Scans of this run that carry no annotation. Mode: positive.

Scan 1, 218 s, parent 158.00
msms = [
    (78.998,14),
    (97.008,50),
    (102.092,3),
    (106.992,29),
    (125.003,100),
    (139.018,4),
    (148.019,3),
    (158.003,2)
]

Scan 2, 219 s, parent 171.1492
msms = [
    (53.940,1),
    (55.055,10),
    (67.091,1),
    (69.071,4),
    (72.045,56),
    (83.086,15),
    (88.953,3),
    (89.072,56),
    (97.008,6),
    (107.086,1),
    (120.024,3),
    (126.956,4),
    (129.070,3),
    (130.008,3),
    (143.085,1),
    (144.966,3),
    (147.964,1),
    (148.019,7),
    (171.149,100)
]

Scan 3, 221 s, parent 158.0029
msms = [
    (78.998,15),
    (97.008,51),
    (102.092,3),
    (106.992,29),
    (125.003,100),
    (139.018,4),
    (148.019,4),
    (158.003,2)
]

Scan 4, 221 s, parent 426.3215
msms = [
    (65.959,4),
    (65.963,7),
    (86.097,100),
    (132.102,61),
    (426.322,74)
]

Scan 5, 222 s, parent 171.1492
msms = [
    (53.940,3),
    (55.055,11),
    (69.071,3),
    (72.045,56),
    (83.086,14),
    (88.953,3),
    (89.072,64),
    (97.008,6),
    (107.086,1),
    (120.024,2),
    (126.956,4),
    (130.008,4),
    (144.966,3),
    (148.019,7),
    (171.149,100)
]

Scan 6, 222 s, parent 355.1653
msms = [
    (67.019,2),
    (91.058,2),
    (112.040,29),
    (136.039,11),
    (142.050,22),
    (144.081,2),
    (146.060,28),
    (154.050,77),
    (158.061,14),
    (159.068,2),
    (160.076,22),
    (172.075,7),
    (176.071,2),
    (186.128,4),
    (196.112,3),
    (202.123,22),
    (214.123,40),
    (281.093,8),
    (285.011,3),
    (299.103,7),
    (337.155,14),
    (355.166,100)
]

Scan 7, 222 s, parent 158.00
msms = [
    (78.998,14),
    (97.008,49),
    (102.092,3),
    (106.992,27),
    (125.003,100),
    (139.018,4),
    (148.019,3),
    (158.003,2)
]

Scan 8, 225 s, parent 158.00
msms = [
    (78.998,15),
    (97.008,51),
    (102.092,3),
    (106.992,29),
    (125.003,100),
    (139.018,4),
    (148.019,3),
    (158.003,3)
]

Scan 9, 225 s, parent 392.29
msms = [
    (57.071,12),
    (58.074,2),
    (71.086,17),
    (72.090,5),
    (113.133,2),
    (149.023,100),
    (150.027,51),
    (167.034,11),
    (168.037,7),
    (280.163,2)
]

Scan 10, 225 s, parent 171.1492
msms = [
    (53.940,2),
    (55.055,12),
    (69.071,5),
    (72.045,58),
    (83.086,16),
    (88.953,1),
    (89.072,68),
    (93.058,2),
    (97.008,6),
    (126.956,4),
    (130.008,3),
    (144.966,4),
    (148.019,7),
    (171.149,100)
]

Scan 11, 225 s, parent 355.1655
msms = [
    (73.048,4),
    (91.058,5),
    (112.040,38),
    (136.040,8),
    (142.050,22),
    (146.061,43),
    (154.050,72),
    (158.060,18),
    (160.076,28),
    (172.076,4),
    (186.128,7),
    (194.935,4),
    (202.123,30),
    (204.929,4),
    (214.123,53),
    (222.040,4),
    (281.092,16),
    (299.102,8),
    (337.156,15),
    (355.166,100)
]

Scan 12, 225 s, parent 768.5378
msms = [
    (57.071,14),
    (65.962,12),
    (209.129,7),
    (218.128,3),
    (275.176,4),
    (292.203,3),
    (293.186,3),
    (302.187,9),
    (376.260,100),
    (393.286,53)
]

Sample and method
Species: Penicillium commune
MS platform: Q Exactive Plus
Preparation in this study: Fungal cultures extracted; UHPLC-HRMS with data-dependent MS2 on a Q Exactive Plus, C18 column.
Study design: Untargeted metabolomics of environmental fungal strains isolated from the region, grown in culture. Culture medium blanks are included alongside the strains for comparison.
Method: UHPLC-HRMS ddMS2 C18 Q Exactive Plus
Project: environmental fungi dataset 01
Keywords: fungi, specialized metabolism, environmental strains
